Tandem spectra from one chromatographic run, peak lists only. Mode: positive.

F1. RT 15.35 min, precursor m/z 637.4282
strong (>30%): 301.216 255.210
medium (5-30%): 302.221 256.215 283.196 135.113 185.129 319.230 145.095
weak (<5%): 227.182 303.243 109.106

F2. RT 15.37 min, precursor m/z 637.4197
strong (>30%): 301.217 255.209
medium (5-30%): 302.220 283.202 256.215 119.087 303.225 189.092 131.079 285.229
weak (<5%): 133.103 135.115 265.205 173.134 159.116 284.212 145.098 257.218

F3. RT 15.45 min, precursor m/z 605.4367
strong (>30%): 119.084 303.228 159.116 145.103 587.436 315.234 588.436 569.430 285.224 301.216
medium (5-30%): 353.244 143.108 304.239 173.133 133.099 109.099 81.068 421.310

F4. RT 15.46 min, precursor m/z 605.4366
strong (>30%): 119.084 303.230 145.102 587.444 159.119 301.214 315.230 285.217
medium (5-30%): 173.130 569.436 588.441 449.335 304.229 95.084 289.215 277.215 316.230 171.124

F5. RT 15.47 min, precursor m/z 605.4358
strong (>30%): 119.085 303.231 587.443 159.117 145.099 301.215 569.426 315.231
medium (5-30%): 285.225 133.101 105.070 353.249 588.445 289.212 173.134 570.431 277.213 304.229

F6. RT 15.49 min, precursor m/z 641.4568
strong (>30%): 303.229 275.235 257.226 285.219 119.085
medium (5-30%): 304.231 159.117 258.228 276.240 145.101 267.208 187.146 286.221 105.070 133.100
weak (<5%): 147.116 175.146 99.079

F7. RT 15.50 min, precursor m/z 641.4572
strong (>30%): 275.236 303.229 257.225
medium (5-30%): 285.219 276.239 119.084 304.234 258.229 159.116 187.147 321.243 286.226 267.209 145.100 81.068
weak (<5%): 99.080 85.065

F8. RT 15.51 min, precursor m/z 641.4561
strong (>30%): 275.235 257.224 303.230
medium (5-30%): 258.229 276.238 285.221 304.234 119.085 159.117 187.145 145.099
weak (<5%): 203.177 321.242 85.064 99.081

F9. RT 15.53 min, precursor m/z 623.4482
strong (>30%): 303.230 275.235 257.224 119.084 285.220
medium (5-30%): 304.233 159.115 81.068 187.148 276.238 133.102 258.230 145.104 286.229 161.132 105.069 267.216 163.145

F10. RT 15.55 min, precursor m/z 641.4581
strong (>30%): 275.235 257.225 303.230
medium (5-30%): 258.228 304.234 276.239 285.221 159.116 187.145 119.085 321.241 81.071
weak (<5%): 203.181

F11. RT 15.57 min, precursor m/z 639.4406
strong (>30%): 303.230 275.236 257.225
medium (5-30%): 258.226 304.235 276.237 285.215 187.145 159.117 321.239
weak (<5%): 301.215 319.228 119.085 147.112

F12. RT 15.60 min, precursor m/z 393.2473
strong (>30%): 301.216 159.116 145.101 376.255
medium (5-30%): 302.217 283.200 199.144 105.068 273.220 185.132 187.146 160.118 263.160 265.189 171.116 256.211 173.131 255.206

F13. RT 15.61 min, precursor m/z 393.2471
strong (>30%): 301.214 159.115
medium (5-30%): 145.100 199.147 105.071 283.202 185.132 273.221 255.210 376.258 302.222 131.084 119.084 265.197 160.122 209.131 227.177 107.085

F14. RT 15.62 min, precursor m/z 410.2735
strong (>30%): 301.214 159.116
medium (5-30%): 145.101 283.198 302.218 185.129 199.144 273.218 131.085 119.085 265.190 161.136 157.099 187.149 255.205 105.067 284.209 93.068

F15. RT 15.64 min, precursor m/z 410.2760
strong (>30%): 301.214 159.115
medium (5-30%): 302.218 145.101 255.205 273.222 119.084 265.198 161.129 283.208 199.149 185.130 173.127 105.071 209.130 131.086 263.158 213.164

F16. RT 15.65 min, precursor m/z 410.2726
strong (>30%): 301.217 159.115
medium (5-30%): 302.218 145.100 173.134 283.203 161.135 105.070 119.084 185.134 265.194 209.129 255.219 171.116 187.144 199.151 81.068 273.211

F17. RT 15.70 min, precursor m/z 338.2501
strong (>30%): 303.234 147.114 95.085 81.068 105.069 109.100 161.129 304.239 107.085
medium (5-30%): 119.084 247.162 173.132 159.116 145.099 257.222 187.147 135.117 189.164

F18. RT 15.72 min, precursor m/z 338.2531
strong (>30%): 303.230 81.070 95.085 147.116 105.070 161.132 107.083 119.084 159.115 207.135 109.101 189.157 187.148 93.068
medium (5-30%): 133.101 304.227 285.221 135.115

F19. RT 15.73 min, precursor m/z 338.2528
strong (>30%): 303.229 147.117 81.069 95.084 105.069 161.131 109.100 107.085
medium (5-30%): 133.100 304.236 145.101 159.120 119.086 207.137 247.169 187.150 149.131 121.099

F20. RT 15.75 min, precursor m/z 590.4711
strong (>30%): 572.479 573.478
medium (5-30%): 574.474 161.136 224.188

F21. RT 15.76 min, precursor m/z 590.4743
strong (>30%): 572.475 573.487
medium (5-30%): 573.591 572.738 133.091 241.220 574.519

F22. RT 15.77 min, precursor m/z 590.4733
strong (>30%): 572.479 573.479
medium (5-30%): 304.253 300.261 416.896 490.359 121.062 299.222

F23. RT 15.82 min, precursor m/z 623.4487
strong (>30%): 303.231
medium (5-30%): 304.232 257.225 247.167 233.151 179.106 285.220 83.084 109.101 221.153 123.116
weak (<5%): 81.067 305.248 180.106 193.121 258.225

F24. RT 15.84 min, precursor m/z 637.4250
strong (>30%): 319.225 301.214
medium (5-30%): 320.230 273.222 259.204 303.230 302.220 255.208 283.200 241.193 121.064 233.153 260.207
weak (<5%): 135.079 245.152

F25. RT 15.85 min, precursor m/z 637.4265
strong (>30%): 319.224 301.214
medium (5-30%): 320.230 273.220 259.204 302.220 255.209 121.063 241.194 303.228 283.206
weak (<5%): 233.150

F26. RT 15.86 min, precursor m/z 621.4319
strong (>30%): 303.231 319.225 257.226 301.214 179.105 233.152
medium (5-30%): 247.167 304.233 285.223 273.219 123.115 259.203 83.085 221.150 187.146 109.100 193.124 258.228

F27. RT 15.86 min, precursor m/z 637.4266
strong (>30%): 319.225 301.214
medium (5-30%): 320.230 273.220 259.205 302.218 255.209 241.192 121.064 283.204
weak (<5%): 233.152 207.101 260.207 274.223

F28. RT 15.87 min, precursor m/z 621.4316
strong (>30%): 303.231 301.214 319.226 257.226 233.152 179.106 247.169
medium (5-30%): 285.219 304.236 273.216 320.228 259.205 302.218 109.100 123.116 83.086 221.151 258.226

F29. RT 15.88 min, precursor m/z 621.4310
strong (>30%): 303.231 301.215 319.227 257.225 179.106 233.152
medium (5-30%): 247.168 304.233 285.218 259.204 320.230 109.101 201.162 83.084 302.219 123.115 273.220 221.153

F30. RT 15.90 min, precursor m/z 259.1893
strong (>30%): 147.079 161.093 121.063 81.068 175.112 105.068
medium (5-30%): 133.103 109.065 91.054 95.085 107.081 93.068 109.100 135.079 69.069 171.114 121.097 148.085

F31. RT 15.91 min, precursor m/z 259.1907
strong (>30%): 147.080 121.064 161.096 93.069 95.086
medium (5-30%): 119.085 105.068 81.070 69.067 135.080 107.086 175.111 145.102 135.116 121.099 123.081 149.094 189.124

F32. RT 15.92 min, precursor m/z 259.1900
strong (>30%): 147.080 161.096 121.064 95.085 175.110
medium (5-30%): 145.100 159.115 81.069 93.071 107.084 119.086 69.070 91.052 135.119 149.092 157.103 109.064 131.086

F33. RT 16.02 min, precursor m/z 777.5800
strong (>30%): 319.226 301.214
medium (5-30%): 320.233 302.217 303.234 259.210 273.221 109.099 203.170 121.064
weak (<5%): 408.710 423.358

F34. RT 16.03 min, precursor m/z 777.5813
strong (>30%): 319.226 301.216
medium (5-30%): 303.223 320.226 302.209 441.358 441.420 201.135 175.150 259.203
weak (<5%): 260.202 255.218 273.224 189.167 161.096 321.239

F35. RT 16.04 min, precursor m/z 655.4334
strong (>30%): 301.213 283.202
medium (5-30%): 302.219 145.100 159.116 601.437 127.108 133.106 341.205 273.226 119.085 266.186 619.438 319.225 337.278 201.133 265.193 199.146

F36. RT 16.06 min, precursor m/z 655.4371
strong (>30%): 301.211 283.205
medium (5-30%): 159.113 145.102 302.219 601.434 265.191 273.218 319.225 255.212 119.088 95.086 274.230 337.240 127.122 199.148 602.432 183.114

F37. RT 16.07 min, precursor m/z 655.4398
strong (>30%): 301.214 283.205
medium (5-30%): 302.218 145.100 159.115 319.223 601.415 602.425 255.206 273.221 265.195 319.265 303.220 127.113 209.155 119.085 245.146 620.473

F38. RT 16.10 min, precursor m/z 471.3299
strong (>30%): 177.163 95.085 109.100
medium (5-30%): 121.099 203.175 453.343 149.130 189.163 407.327 135.114 127.110 137.132 133.103 187.143 178.167 425.341 107.082 163.147

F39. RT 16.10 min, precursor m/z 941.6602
strong (>30%): 471.341 453.333 472.352
medium (5-30%): 177.162 454.332 195.173 425.337 473.356 407.331
weak (<5%): 189.159 109.101

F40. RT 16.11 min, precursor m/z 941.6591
strong (>30%): 471.344 453.330 472.349
medium (5-30%): 177.162 454.337 195.173 425.338 473.348

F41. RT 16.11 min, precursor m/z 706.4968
strong (>30%): 471.345 453.333 177.163
medium (5-30%): 454.338 472.348 407.327 189.162 109.099 425.336 195.173 435.313 343.226 275.162 357.241 203.180 178.165 473.387 196.173

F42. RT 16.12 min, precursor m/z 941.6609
strong (>30%): 471.343 453.333
medium (5-30%): 472.346 177.163 454.338 195.173 425.341 473.347

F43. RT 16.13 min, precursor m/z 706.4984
strong (>30%): 453.331 471.344 177.163 454.338 472.347
medium (5-30%): 195.172 425.340 203.178 189.168 407.330 109.099 178.166 435.323 357.241 275.160 455.333 95.084 408.332

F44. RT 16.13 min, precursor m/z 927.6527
strong (>30%): 471.346 457.335 439.346 177.162 453.333
medium (5-30%): 441.369 409.344 440.353 195.176 472.345 421.344 193.152 423.365 458.357 425.328 454.325 410.352 109.100

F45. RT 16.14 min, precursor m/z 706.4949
strong (>30%): 453.330 471.345 177.162 454.339
medium (5-30%): 472.348 425.339 195.174 189.159 275.169 407.327 435.320 109.102 357.237 178.166 473.352 191.177 203.176 135.114

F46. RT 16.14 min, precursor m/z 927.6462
strong (>30%): 457.329 471.345 453.327 439.356 177.164 472.339
medium (5-30%): 440.348 458.335 409.352 425.337 175.146 441.366 454.334 195.176 189.166 203.180 423.364 205.155

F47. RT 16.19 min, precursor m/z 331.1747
strong (>30%): 247.094 207.101
medium (5-30%): 125.093 248.100 109.103 273.148 275.126 206.084 97.103 259.109 270.092 208.126 313.177 207.144 249.105 225.074
weak (<5%): 133.116 67.062

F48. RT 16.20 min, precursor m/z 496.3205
strong (>30%): 184.073 104.105
medium (5-30%): 478.335 125.002 313.264
weak (<5%): 185.075 86.095 105.103 207.094 60.088

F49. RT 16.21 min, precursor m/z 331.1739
strong (>30%): 247.095 207.103
medium (5-30%): 248.097 273.147 275.123 125.096 313.181 95.083 83.085 205.085 191.112 189.089
weak (<5%): 274.146 107.085

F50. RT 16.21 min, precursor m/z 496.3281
strong (>30%): 104.106 184.073
medium (5-30%): 478.331 185.074 313.281 163.138 86.095 105.112 259.152
weak (<5%): 258.110 187.137

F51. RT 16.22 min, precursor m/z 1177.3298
strong (>30%): 471.345 472.343 941.686 942.680
medium (5-30%): 453.337 943.687 454.346 425.341 473.381 473.336

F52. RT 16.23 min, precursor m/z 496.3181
strong (>30%): 184.072 104.107
medium (5-30%): 185.075 86.096 313.276
weak (<5%): 478.323 478.431 258.113

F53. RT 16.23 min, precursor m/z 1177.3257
strong (>30%): 471.347 941.684 472.346
medium (5-30%): 942.681 453.328 454.336 943.709 425.340 473.354

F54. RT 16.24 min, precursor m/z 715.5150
strong (>30%): 471.342 453.338 425.329 472.349 454.357
medium (5-30%): 455.344 407.324 426.351 453.422 219.173 488.369 489.372 473.355 436.325 435.324 437.338 471.540 301.217

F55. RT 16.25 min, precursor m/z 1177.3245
strong (>30%): 471.343 941.677 472.348
medium (5-30%): 942.689 453.333 943.692 454.336 473.347 425.337
weak (<5%): 944.687

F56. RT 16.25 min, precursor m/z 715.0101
strong (>30%): 453.339 471.345 454.336 425.337 472.350
medium (5-30%): 488.380 426.347 407.319 201.165 435.323 455.344 205.154 489.373 473.368 207.172 408.335 457.372 436.313

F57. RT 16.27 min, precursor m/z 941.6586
strong (>30%): 471.344 453.334 472.348
medium (5-30%): 454.339 425.338 426.342
weak (<5%): 455.339

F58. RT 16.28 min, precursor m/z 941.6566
strong (>30%): 471.345 453.334
medium (5-30%): 472.349 454.338 425.342
weak (<5%): 426.344 407.332 473.355

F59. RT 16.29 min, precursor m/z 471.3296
strong (>30%): 425.341 219.172 407.329 205.158 453.333 201.164 187.145 395.327 426.340 189.163 408.336
medium (5-30%): 203.179 191.142 454.339 175.147 220.176 207.174 163.149

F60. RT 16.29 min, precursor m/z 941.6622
strong (>30%): 471.344 453.333 472.347
medium (5-30%): 425.338 454.339
weak (<5%): 473.349 426.338 407.328 455.341

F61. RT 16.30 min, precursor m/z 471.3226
strong (>30%): 425.338 205.157 407.328 219.172 453.332 201.162 189.161 203.177 408.332 395.328 426.343 187.148
medium (5-30%): 207.173 177.163 175.144 163.147 191.141 179.141

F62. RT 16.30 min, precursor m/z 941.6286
strong (>30%): 471.346 453.333
medium (5-30%): 472.347 454.336 425.339 426.346
weak (<5%): 455.348 473.349

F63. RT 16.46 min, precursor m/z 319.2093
strong (>30%): 273.220
medium (5-30%): 274.224 161.130 217.159 301.216 185.132 81.069 145.109 95.085 245.226 175.106 119.085 187.153 143.081 189.165 218.152 227.180 199.148

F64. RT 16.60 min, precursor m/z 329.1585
strong (>30%): 205.085
medium (5-30%): 187.075 159.080 206.089 124.087 123.080 247.092 95.087
weak (<5%): 259.095 311.158

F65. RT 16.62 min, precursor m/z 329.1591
strong (>30%): 205.085
medium (5-30%): 187.074 124.088 159.077 206.088 123.079 121.063 247.095 95.085 259.097
weak (<5%): 109.065 311.167

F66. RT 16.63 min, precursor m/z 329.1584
strong (>30%): 205.086
medium (5-30%): 187.076 124.087 206.090 159.079 123.079 95.084 247.096
weak (<5%): 207.093

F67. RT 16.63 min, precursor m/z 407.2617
strong (>30%): 301.215 145.099 159.116
medium (5-30%): 302.222 119.084 283.199 173.130 105.070 161.130 199.149 185.132 255.210 81.068 209.136 273.223 160.121 147.117 227.140

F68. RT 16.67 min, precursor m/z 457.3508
strong (>30%): 409.344 203.181 427.354 205.157 95.086 189.161 163.147 175.149 207.173 201.162 421.351 177.163
medium (5-30%): 109.101 233.188 219.174 215.180 149.129 145.100

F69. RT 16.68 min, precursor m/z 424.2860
strong (>30%): 301.215 159.117
medium (5-30%): 145.101 283.198 302.222 273.215 105.069 263.160 185.128 255.209 265.197 199.144 119.084 107.083 109.111 97.102 209.145 160.121

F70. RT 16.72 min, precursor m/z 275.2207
strong (>30%): 189.162 95.085 93.069 107.082 145.101 201.164 257.225 81.069 159.118
medium (5-30%): 105.070 109.101 119.083 147.114 131.087 187.150 173.130 161.133 258.227

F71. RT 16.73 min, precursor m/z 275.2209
strong (>30%): 189.162 257.223 81.068 95.085 145.101 159.115 105.069 93.068 119.084 201.160 107.086 109.100
medium (5-30%): 131.084 121.100 187.146 173.131 149.130 203.179

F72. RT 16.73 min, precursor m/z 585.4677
strong (>30%): 257.226 189.162
medium (5-30%): 159.118 258.226 275.234 145.099 187.144 203.175 161.135 149.131 119.084 173.125 190.170 201.165 147.123 133.099 163.147 109.103

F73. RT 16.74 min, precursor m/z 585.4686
strong (>30%): 257.225 189.163
medium (5-30%): 159.114 258.229 275.235 187.142 145.103 201.162 203.180 105.070 215.182 161.130 219.176 95.085 109.102
weak (<5%): 173.137 190.169 255.208

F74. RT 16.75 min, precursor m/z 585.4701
strong (>30%): 257.224 189.163
medium (5-30%): 159.116 258.229 275.233 201.159 203.178 187.154 145.100 161.133 190.166 119.083 219.173 109.102
weak (<5%): 95.084 131.086 133.106 255.210

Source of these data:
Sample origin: Eremophila flabellata
Mass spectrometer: micrOTOF-Q II
Setting: eremean
Phylogenetic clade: h12
Material: leaf extract
Study: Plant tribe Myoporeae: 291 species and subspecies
